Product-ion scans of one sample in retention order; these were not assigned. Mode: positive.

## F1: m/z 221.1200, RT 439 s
mz,intensity
221.1172,999
203.1791,40
203.1431,45
203.1066,250
193.0859,607
179.1066,31
179.0702,56
177.0909,75
175.1118,82
175.0756,31
165.0910,73
165.0547,53
163.1117,36
151.0753,32
149.0961,92
149.0598,60
147.0804,32
137.0596,22
135.0804,52
121.0649,111
107.0493,26
99.0442,41

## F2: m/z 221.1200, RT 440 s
mz,intensity
204.1526,61
203.2288,999
193.1985,218
179.1548,100
175.1023,57
165.1995,170
163.1626,127
161.1901,70
151.1413,52
149.1840,113
147.1703,58
137.1013,34
135.0846,56
133.1329,44
123.0829,28
121.1299,30
109.1229,24
99.0955,68

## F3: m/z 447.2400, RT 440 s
mz,intensity
431.2584,260
430.3886,52
429.4283,183
428.5078,38
415.3394,44
403.3412,40
402.3644,999
389.4534,54
388.4459,24
387.3021,64
384.4293,41
383.3468,23
371.4396,26
360.3222,31
345.3735,40
344.3498,30

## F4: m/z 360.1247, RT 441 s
mz,intensity
360.1242,999
342.2179,219
342.1153,17
324.1467,10
318.2176,48
286.1550,187
286.0513,67
277.1547,216
277.0506,191
276.1707,190
276.0665,404
274.1539,10
259.1443,75
259.0401,12
258.1612,10
240.0907,10
194.0811,15
193.0972,46
192.9928,22
176.0708,15
140.1435,15
102.0915,8

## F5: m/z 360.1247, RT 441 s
mz,intensity
343.2806,243
342.3732,999
341.3903,99
328.3995,37
325.3840,32
315.3708,203
297.3509,245
287.2122,21
286.2506,91
277.9020,27
277.2379,305
276.2003,31
257.2573,33
255.2353,23
139.1332,27
99.1302,37

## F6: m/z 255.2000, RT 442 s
mz,intensity
237.8912,106
237.2594,999
227.2576,155
223.1376,42
199.1963,27
197.2250,34
195.2435,185
167.0783,31
154.1812,121
140.1650,22
137.1651,41
113.1118,40

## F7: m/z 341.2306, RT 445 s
mz,intensity
324.3288,51
323.3339,468
313.3345,26
309.3579,999
308.3470,25
305.3395,184
295.3417,82
282.0565,20
281.2506,113
241.2019,40
240.2839,72
239.2864,76

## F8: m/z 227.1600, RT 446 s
mz,intensity
210.1884,99
209.2451,999
199.2012,43
197.9428,35
197.2294,346
181.9017,25
171.2042,29
169.1952,82
167.0841,79
155.1645,40
153.9738,31
153.1620,406
151.1640,30
127.1231,37
113.1308,24

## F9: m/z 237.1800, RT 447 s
mz,intensity
220.2273,21
219.2510,999
209.2207,23
201.2025,50
195.0664,254
193.1693,52
181.1565,51
179.1780,119
167.1666,26
163.1796,36
161.1696,26
153.1750,33
151.1193,21
149.1670,44
137.1412,21
115.1326,55
114.1242,79
113.1164,112
109.1108,43

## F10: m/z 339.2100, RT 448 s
mz,intensity
339.2142,198
309.2033,58
293.1723,27
263.1616,999
245.1508,39
239.1253,31
233.1509,32
163.0726,161

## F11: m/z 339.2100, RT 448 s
mz,intensity
321.3237,207
309.3830,102
307.3083,56
303.3242,36
293.3235,55
283.3125,42
263.9021,102
263.2623,999

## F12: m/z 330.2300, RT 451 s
mz,intensity
321.3612,54
317.0966,121
315.8076,67
313.3268,999
298.2641,129
295.3441,270
294.3479,107
285.3407,895
284.1366,193
272.7250,49
258.2121,88
256.2961,110
254.2194,199
252.2632,94
251.1617,97
226.2640,55
225.2757,233
215.2537,48
213.1377,100
209.2276,64
187.2204,63
156.1922,77

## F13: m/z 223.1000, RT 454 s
mz,intensity
206.0206,59
205.2484,847
191.2029,128
181.1818,84
177.8947,100
177.1381,999
167.1777,84
165.1734,177
163.1970,70
153.1660,20
149.1594,97
137.1286,44
123.1617,72
121.1169,36

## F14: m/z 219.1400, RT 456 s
mz,intensity
202.0961,82
201.1999,999
191.1271,184
178.0844,27
177.1698,252
173.1923,66
162.0096,21
161.1564,192
159.1463,82
149.1231,112
147.0858,38
145.1821,44
134.9764,72
133.1573,26
119.0671,41
113.1384,104
109.1497,64
107.1395,145

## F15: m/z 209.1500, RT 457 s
mz,intensity
191.1894,999
181.1810,77
177.1235,60
173.2128,44
167.1919,185
165.1562,70
163.1712,123
153.1438,322
149.1263,214
135.1416,62
133.1140,24
125.9900,24
125.0426,42
113.1093,36
111.0847,30

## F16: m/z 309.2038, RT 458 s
mz,intensity
292.2077,73
291.2408,999
277.3136,494
273.1517,107
267.2983,56
264.2470,26
263.2376,116
253.2040,37
249.2988,121
239.1359,49
237.2609,37
235.2875,42
233.2953,219
227.2795,26
221.2814,35
209.2619,75
208.2657,62
207.1915,49
195.2294,45
151.1229,34
140.1461,27
123.1258,102

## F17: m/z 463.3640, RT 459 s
mz,intensity
463.3693,50
454.9502,40
454.3202,140
446.3007,162
445.4402,97
431.3501,30
427.2505,21
418.4110,32
405.4981,64
388.3898,29
377.2276,43
376.3543,999

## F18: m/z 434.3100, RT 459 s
mz,intensity
434.3133,457
389.1875,80
376.2597,298
292.2021,54
269.1287,43
268.1264,39
202.1066,44
149.0690,30
148.0685,31
147.0656,64
130.0579,34
129.0545,63
123.1169,23
123.0804,31
122.0682,201
121.0648,313
115.0754,61
107.0766,116
106.0732,561
105.0699,999
99.0444,23
97.0650,34

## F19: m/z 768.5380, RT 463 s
mz,intensity
751.7542,203
750.8739,999
733.8016,727
732.4694,362
728.6318,468
723.6704,263
716.3333,212
709.6453,279
708.9889,461
705.5349,405
687.6769,700
670.5740,454
668.3578,407
662.3606,180
649.6664,411
643.2351,417
621.7275,330
620.7303,323
570.5485,191
480.5505,226
393.4549,424
377.2387,181

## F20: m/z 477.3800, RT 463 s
mz,intensity
460.2972,26
459.4904,47
432.4176,39
378.4129,140
377.4453,668
376.4418,999
365.3989,33

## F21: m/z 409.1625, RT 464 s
mz,intensity
392.3930,30
391.3500,304
390.3686,314
377.3640,74
364.3263,224
363.4342,44
351.3769,29
349.3758,44
335.3492,21
310.1045,22
309.2784,466
308.2945,999
306.2819,43

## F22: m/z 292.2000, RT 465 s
mz,intensity
275.3458,113
274.3141,999
273.2839,212
260.3219,31
256.2938,34
249.2279,21
234.2741,30
233.2760,30
222.2225,54
220.2533,31
218.2325,139
209.1863,554
180.1578,25
177.2230,21
170.1878,80
169.0876,48
166.1804,26
138.0844,26

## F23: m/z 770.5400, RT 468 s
mz,intensity
753.6764,999
752.6624,444
740.7137,152
738.7472,302
735.7200,211
729.2345,269
710.4187,213
696.1093,171
671.3458,219
632.8160,195
629.8676,315
582.3794,155
563.6376,232
541.7341,209
488.2246,164
463.4571,166
395.4481,385
394.1857,166
382.3148,158
377.4168,171
358.3665,154
171.2153,210

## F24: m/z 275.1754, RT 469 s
mz,intensity
258.1654,42
257.2507,350
247.2202,86
243.1880,23
239.2403,27
233.1678,73
219.2083,999
218.2153,129
217.1769,88
215.2331,66
205.1100,25
203.2500,22
201.2308,38
189.1250,46
149.1358,61
137.1120,39
135.1281,20

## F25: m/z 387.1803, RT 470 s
mz,intensity
369.3369,53
281.2605,622
265.3248,129
263.2248,225
245.2538,34
233.1902,60
145.0497,49
127.1033,162
119.1332,62
105.1150,999
97.1015,40

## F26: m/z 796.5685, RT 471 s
mz,intensity
784.9934,999
779.5862,589
778.5480,930
765.1621,669
763.9166,641
752.3375,289
736.5743,607
724.4008,439
719.7070,340
709.7460,492
698.9242,344
661.5345,557
653.7661,637
651.4697,306
637.6223,338
613.7762,422
605.8293,311
589.6314,401
538.5826,364
517.5681,323
410.2958,326
205.1903,318

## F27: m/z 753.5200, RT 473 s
mz,intensity
711.0475,50
497.4536,50
465.4032,44
378.2658,488
377.2629,999
376.2608,337
246.9868,56
178.8765,46
170.0535,51
163.8916,56

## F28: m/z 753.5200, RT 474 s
mz,intensity
378.3578,582
377.3702,999
376.3771,609

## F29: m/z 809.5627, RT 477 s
mz,intensity
809.5596,389
792.4192,91
791.4406,285
778.7982,150
777.8833,129
774.6204,123
763.4127,195
751.6359,185
749.4817,185
727.5978,155
711.8176,241
706.9835,83
617.5084,100
557.5910,95
549.5396,89
528.2509,173
507.5189,80
437.2650,73
434.3477,999
433.3663,230
416.3921,180
362.3322,90

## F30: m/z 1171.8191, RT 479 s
mz,intensity
1154.9181,337
1147.7401,572
1140.5928,299
1136.8600,999
1135.9066,148
1124.6931,910
1109.4868,125
1101.0613,310
1086.9506,312
1066.8273,145
1018.7865,94
998.6292,191
964.2660,348
959.8096,149
953.5786,355
881.1829,199
829.5170,423
794.3972,73
660.4697,86
617.7355,45
348.8351,85

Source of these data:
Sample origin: Homo sapiens
MS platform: LTQ Orbitrap Velos
Treatment: mock infection
Material: primary human airway epithelial cells
Time: 12 h
Method: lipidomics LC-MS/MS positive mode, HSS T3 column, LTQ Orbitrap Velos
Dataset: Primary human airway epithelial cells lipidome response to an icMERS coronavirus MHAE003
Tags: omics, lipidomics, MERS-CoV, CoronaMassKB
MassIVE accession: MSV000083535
